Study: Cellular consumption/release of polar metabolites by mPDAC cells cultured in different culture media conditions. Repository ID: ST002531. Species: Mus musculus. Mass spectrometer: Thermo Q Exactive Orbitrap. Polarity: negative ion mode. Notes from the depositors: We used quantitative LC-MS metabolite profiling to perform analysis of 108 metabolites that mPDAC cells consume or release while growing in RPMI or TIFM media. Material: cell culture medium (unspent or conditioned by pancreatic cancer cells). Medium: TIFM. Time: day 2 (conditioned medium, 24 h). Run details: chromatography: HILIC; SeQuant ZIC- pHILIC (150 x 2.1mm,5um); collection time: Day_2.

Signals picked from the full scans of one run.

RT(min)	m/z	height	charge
5.85	207.005	3.2e4	-
5.85	423.940	3.0e4	-
5.85	494.922	2.3e4	-
5.85	146.047	2.3e4	-
5.85	156.068	2.1e4	-
5.87	76.971	1.5e5	-
5.87	315.036	1.3e5	-
5.87	373.166	3.1e4	-
5.87	334.970	2.1e4	-
5.87	242.105	1.9e4	-
5.89	308.999	1.9e5	-
5.89	336.901	1.0e5	1
5.89	219.015	6.6e4	-
5.89	250.953	4.0e4	-
5.89	298.071	3.1e4	-
5.89	80.917	3.0e4	-
5.89	170.084	2.2e4	-
5.89	137.988	2.2e4	-
5.91	188.094	4.7e4	-
5.91	412.973	3.4e4	-
5.91	451.075	3.1e4	-
5.91	473.057	2.9e4	-
5.91	133.015	2.7e4	-
5.91	223.966	2.6e4	-
5.91	226.085	2.1e4	-
5.91	553.730	2.0e4	-
5.93	271.072	1.6e5	1
5.93	337.018	6.7e4	-
5.93	335.905	3.8e4	-
5.93	184.063	3.2e4	-
5.93	356.977	2.9e4	-
5.93	228.688	2.3e4	-
5.93	211.099	2.0e4	-
5.95	136.029	1.5e5	-
5.95	154.949	8.4e4	-
5.95	258.923	7.4e4	-
5.95	234.958	5.9e4	-
5.95	294.058	3.6e4	-
5.95	416.945	2.9e4	-
5.95	257.927	2.1e4	-
5.97	135.039	3.7e4	-
5.97	637.952	3.1e4	-
5.99	159.486	3.8e4	-
5.99	147.031	2.8e4	-
5.99	140.073	2.5e4	-
6.01	205.073	3.4e4	-
6.01	159.428	2.6e4	-
6.01	149.065	2.4e4	-
6.01	290.896	2.2e4	-
6.03	165.021	3.3e4	-
6.03	137.992	3.2e4	-
6.03	275.937	3.2e4	-
6.03	250.852	2.4e4	-
6.05	289.987	9.9e4	-
6.05	77.015	6.4e4	-
6.05	166.083	5.8e4	-
6.05	225.065	3.9e4	-
6.07	444.944	1.4e5	1
6.07	365.970	1.0e5	-
6.07	426.933	5.0e4	-
6.07	272.974	4.6e4	-
6.07	288.110	4.3e4	-
6.07	136.086	2.2e4	-
6.09	287.992	2.1e5	-
6.09	291.002	5.9e4	-
6.09	271.977	5.6e4	-
6.09	221.007	4.4e4	-
6.09	192.244	3.8e4	-
6.09	237.007	3.6e4	-
6.11	291.998	2.0e5	-
6.11	193.000	1.9e5	-
6.11	76.971	1.7e5	-
6.11	269.981	1.5e5	-
6.11	348.955	1.4e5	-
6.11	159.487	1.3e5	-
6.11	273.987	1.3e5	-
6.11	369.976	9.7e4	-
6.11	334.996	7.6e4	-
6.11	266.128	5.7e4	-
6.11	290.985	5.6e4	-
6.11	124.002	4.5e4	-
6.11	115.994	4.2e4	-
6.11	81.197	3.6e4	-
6.11	157.125	3.6e4	-
6.13	166.959	7.2e4	-
6.13	201.059	6.2e4	-
6.13	210.014	5.8e4	-
6.13	262.991	5.3e4	-
6.13	226.077	4.1e4	-
6.13	207.079	3.7e4	-
6.15	136.108	1.2e5	-
6.15	865.167	9.3e4	-
6.15	340.995	7.7e4	-
6.15	341.029	5.8e4	-
6.15	264.923	5.7e4	-
6.15	395.753	5.6e4	-
6.15	271.320	5.5e4	-
6.15	245.160	5.4e4	-
6.15	184.704	5.3e4	-
6.15	205.875	5.0e4	-
6.15	130.846	4.5e4	-
6.15	196.010	4.3e4	-
6.15	72.690	4.2e4	-
6.15	79.105	3.8e4	-
6.15	158.589	3.8e4	-
6.15	71.795	3.8e4	-
6.15	80.141	3.8e4	-
6.15	155.718	3.7e4	-
6.15	75.477	3.5e4	-
6.17	89.012	2.4e5	-
6.17	187.037	2.4e5	-
6.17	114.025	1.9e5	-
6.17	306.060	1.8e5	-
6.17	187.033	1.2e5	-
6.17	182.068	9.7e4	-
6.17	464.244	8.7e4	-
6.17	667.678	7.3e4	-
6.17	92.024	7.2e4	-
6.17	523.383	6.7e4	-
6.17	144.137	5.1e4	-
6.17	74.844	4.7e4	-
6.17	312.354	4.7e4	-
6.17	149.316	4.4e4	-
6.17	150.205	4.2e4	-
6.17	78.090	4.1e4	-
6.17	138.053	3.9e4	-
6.17	70.628	3.1e4	-
6.19	94.040	2.3e5	-
6.19	87.010	2.0e5	-
6.19	92.044	1.5e5	-
6.19	187.020	9.2e4	-
6.19	159.429	7.9e4	-
6.19	187.069	7.8e4	-
6.19	159.545	7.8e4	-
6.19	298.916	7.2e4	-
6.19	188.053	6.6e4	-
6.19	92.471	6.4e4	-
6.19	586.758	6.1e4	-
6.19	146.693	5.7e4	-
6.19	188.417	5.6e4	-
6.19	301.904	5.6e4	-
6.19	93.040	5.5e4	-
6.19	192.244	5.3e4	-
6.19	119.312	5.2e4	-
6.19	294.404	5.2e4	-
6.19	162.539	5.0e4	-
6.19	86.409	5.0e4	-
6.19	85.210	4.9e4	-
6.19	411.495	4.8e4	-
6.19	117.436	4.5e4	-
6.19	74.241	4.1e4	-
6.19	82.637	3.9e4	-
6.19	179.924	3.9e4	-
6.19	141.648	3.8e4	-
6.19	74.248	3.5e4	-
6.19	74.224	3.4e4	-
6.21	469.732	7.3e4	-
6.21	256.743	6.7e4	-
6.21	159.548	6.5e4	-
6.21	384.524	6.3e4	-
6.21	131.086	6.2e4	-
6.21	294.400	6.0e4	-
6.21	122.969	5.4e4	-
6.21	168.752	4.9e4	-
6.21	165.603	4.5e4	-
6.21	329.088	4.1e4	-
6.21	107.594	4.1e4	-
6.21	79.106	3.3e4	-
6.23	159.490	1.4e5	-
6.23	662.402	9.0e4	-
6.23	256.746	5.2e4	-
6.23	287.175	5.1e4	-
6.23	360.117	4.8e4	-
6.23	173.091	4.6e4	-
6.23	136.087	4.5e4	-
6.23	152.924	4.0e4	-
6.23	152.012	3.4e4	-
6.25	211.010	2.4e5	-
6.25	118.032	2.0e5	-
6.25	132.036	1.3e5	-
6.25	92.026	1.1e5	-
6.25	71.014	8.8e4	-
6.25	112.053	8.5e4	-
6.25	523.372	6.8e4	-
6.25	250.850	6.6e4	-
6.25	423.933	6.2e4	-
6.25	197.527	6.1e4	-
6.25	214.021	5.9e4	-
6.25	129.018	5.7e4	-
6.25	216.295	5.6e4	-
6.25	109.795	5.5e4	-
6.25	211.733	5.1e4	-
6.25	237.871	4.8e4	-
6.25	143.109	4.8e4	-
6.25	85.221	4.7e4	-
6.25	85.251	4.7e4	-
6.25	232.615	4.5e4	-
6.25	128.692	4.5e4	-
6.25	436.951	4.4e4	-
6.25	176.458	4.1e4	-
6.25	135.046	4.0e4	-
6.27	179.057	2.0e5	-
6.27	423.940	1.4e5	-
6.27	136.042	1.1e5	-
6.27	188.419	7.5e4	-
6.27	350.364	5.6e4	-
6.27	231.050	5.5e4	-
6.27	85.214	4.7e4	-
6.28	76.971	1.6e5	-
6.28	244.966	4.2e4	-
6.30	92.045	1.2e5	-
6.30	92.027	9.6e4	-
6.30	170.041	8.7e4	-
6.32	89.037	1.5e5	-
6.32	192.003	5.2e4	-
6.34	92.044	7.0e4	-
6.34	553.770	5.1e4	-
6.34	159.431	2.8e4	-
6.34	264.925	2.1e4	-
6.36	247.065	1.2e5	-
6.36	161.915	4.2e4	-
6.38	209.951	1.1e5	-
6.38	264.111	1.1e5	-
6.38	202.110	1.1e5	-
6.38	92.039	9.6e4	-
6.38	268.948	7.8e4	-
6.38	295.923	4.6e4	-
6.38	157.977	4.2e4	-
6.38	150.922	3.9e4	-
6.38	148.971	3.6e4	-
6.38	129.020	3.5e4	-
6.38	357.941	3.4e4	-
6.38	159.551	2.5e4	-
6.38	159.497	2.0e4	-
6.40	98.968	1.9e5	-
6.40	158.120	7.4e4	-
6.40	243.901	4.6e4	-
6.40	273.885	4.6e4	-
6.40	250.075	2.7e4	-
6.42	124.985	7.5e4	-
6.42	339.930	3.8e4	-
6.42	196.905	3.3e4	-
6.42	274.883	2.1e4	-
6.44	105.937	5.0e4	-
6.44	391.911	3.6e4	-
6.44	273.078	2.1e4	-
6.46	160.099	8.6e4	-
6.46	314.933	7.3e4	-
6.46	101.982	6.4e4	-
6.46	315.930	5.1e4	-
6.46	204.089	4.8e4	-
6.46	143.036	1.9e4	-
6.48	212.043	1.1e5	-
6.48	127.898	2.1e4	-
6.50	130.083	3.8e4	-
6.50	423.930	3.5e4	-
6.50	297.920	2.1e4	-
6.52	300.123	5.4e4	1
6.54	237.952	2.1e5	-
6.54	76.971	1.6e5	-
6.54	553.722	2.4e4	-
6.54	160.951	2.3e4	-
6.56	130.083	6.0e4	-
6.56	101.025	5.5e4	-
6.56	356.174	2.7e4	-
6.56	107.935	2.4e4	-
6.56	275.937	2.3e4	-
6.56	753.674	2.0e4	-
6.58	276.934	8.7e4	-
6.58	220.938	2.5e4	-
6.58	334.967	2.3e4	-
6.58	91.023	2.1e4	-
6.58	179.069	2.0e4	-
6.60	304.055	6.9e4	-
6.60	131.085	2.9e4	-
6.62	136.108	8.8e4	-
6.62	75.009	3.4e4	-
6.62	226.077	3.3e4	-
6.62	132.092	3.2e4	-
6.62	140.720	2.2e4	-
6.62	120.618	2.1e4	-
6.62	340.050	2.0e4	-
6.64	152.003	1.0e5	-
6.64	134.083	5.3e4	-
6.64	88.041	2.0e4	-
6.66	384.156	4.4e4	-
6.66	270.067	2.7e4	-
6.66	74.025	2.6e4	-
6.68	330.072	1.3e5	-
6.68	166.083	6.6e4	-
6.68	77.015	5.5e4	-
6.68	247.070	4.8e4	-
6.68	130.094	4.7e4	-
6.68	96.986	4.4e4	-
6.68	85.030	4.3e4	-
6.68	98.026	3.5e4	-
6.68	115.004	3.1e4	-
6.68	284.270	3.1e4	-
6.68	139.027	3.0e4	-
6.70	96.978	1.9e5	-
6.70	152.004	8.9e4	-
6.70	139.020	8.9e4	-
6.70	334.060	6.7e4	-
6.70	137.992	3.1e4	-
6.70	199.002	3.1e4	-
6.70	128.998	2.7e4	-
6.70	212.061	2.5e4	-
6.70	468.138	2.3e4	-
6.70	388.143	2.2e4	-
6.70	464.230	2.1e4	-
6.72	81.046	2.2e4	-
6.72	351.059	2.2e4	-
6.72	284.039	1.9e4	-
6.74	187.043	2.3e5	-
6.74	76.971	1.7e5	-
6.74	126.906	1.3e5	-
6.74	186.047	5.5e4	-
6.74	253.021	4.3e4	-
6.74	80.966	3.4e4	-
6.74	174.964	2.1e4	-
6.74	257.927	2.1e4	-
6.76	191.033	4.0e4	-
6.76	289.058	2.4e4	-
6.76	211.099	2.1e4	-
6.78	116.036	1.2e5	-
6.78	91.041	3.3e4	-
6.80	330.999	7.0e4	-
6.80	131.036	5.4e4	-
6.80	244.034	4.3e4	-
6.80	399.989	2.9e4	-
6.80	210.933	2.6e4	-
6.80	94.994	2.5e4	-
6.80	164.985	2.4e4	-
6.80	133.015	2.4e4	-
6.82	113.025	3.7e4	-
6.82	396.119	3.2e4	-
6.82	142.918	2.3e4	-
6.82	351.863	2.0e4	-
6.82	130.052	2.0e4	-
6.84	128.031	1.3e5	-
6.84	283.107	4.1e4	-
6.84	865.174	2.5e4	-
6.84	196.049	2.0e4	-
6.86	133.057	4.1e4	-
6.86	247.065	2.2e4	-
6.86	307.087	2.1e4	-
6.86	115.922	2.0e4	-
6.88	187.044	1.5e5	-
6.88	94.972	2.7e4	-
6.88	340.997	2.5e4	-
6.88	290.896	2.5e4	-
6.88	171.068	2.3e4	-
6.90	140.084	7.5e4	-
6.90	278.090	7.3e4	-
6.90	153.062	4.9e4	-
6.90	377.051	4.8e4	-
6.90	94.985	4.7e4	-
6.92	358.041	9.4e4	1
6.92	94.985	5.5e4	-
6.92	225.066	5.0e4	-
6.92	358.883	2.2e4	-
6.96	128.031	2.2e5	-
6.96	128.019	5.3e4	-
6.96	361.970	3.0e4	-
6.96	350.359	2.0e4	-
6.98	159.496	4.4e4	-
6.98	185.078	3.1e4	-
7.00	156.014	1.0e5	-
7.00	115.004	3.3e4	-
7.00	299.071	3.2e4	-
7.02	138.972	3.2e4	-
7.02	140.920	2.2e4	-
7.04	274.883	4.5e4	-
7.04	270.891	2.7e4	-
7.06	328.978	1.5e5	-
7.06	157.015	2.6e4	-
7.06	195.028	2.5e4	-
7.08	308.019	1.3e5	-
7.08	128.026	5.0e4	-
7.08	637.950	3.4e4	-
7.08	131.011	3.3e4	-
7.08	457.959	2.4e4	-
7.08	100.005	2.1e4	-
7.10	76.971	1.1e5	-
7.10	159.490	5.9e4	-
7.10	80.917	3.9e4	-
7.10	159.552	2.4e4	-
7.12	227.962	1.1e5	-
7.12	133.046	8.9e4	-
7.12	195.053	4.6e4	-
7.12	128.017	4.5e4	-
7.12	115.034	4.5e4	-
7.12	306.016	4.1e4	-
7.12	232.979	3.9e4	-
7.12	131.046	3.0e4	-
7.12	150.964	2.7e4	-
7.12	405.977	2.7e4	-
7.12	99.418	2.0e4	-
7.14	160.028	1.7e5	-
7.14	128.044	1.6e5	-
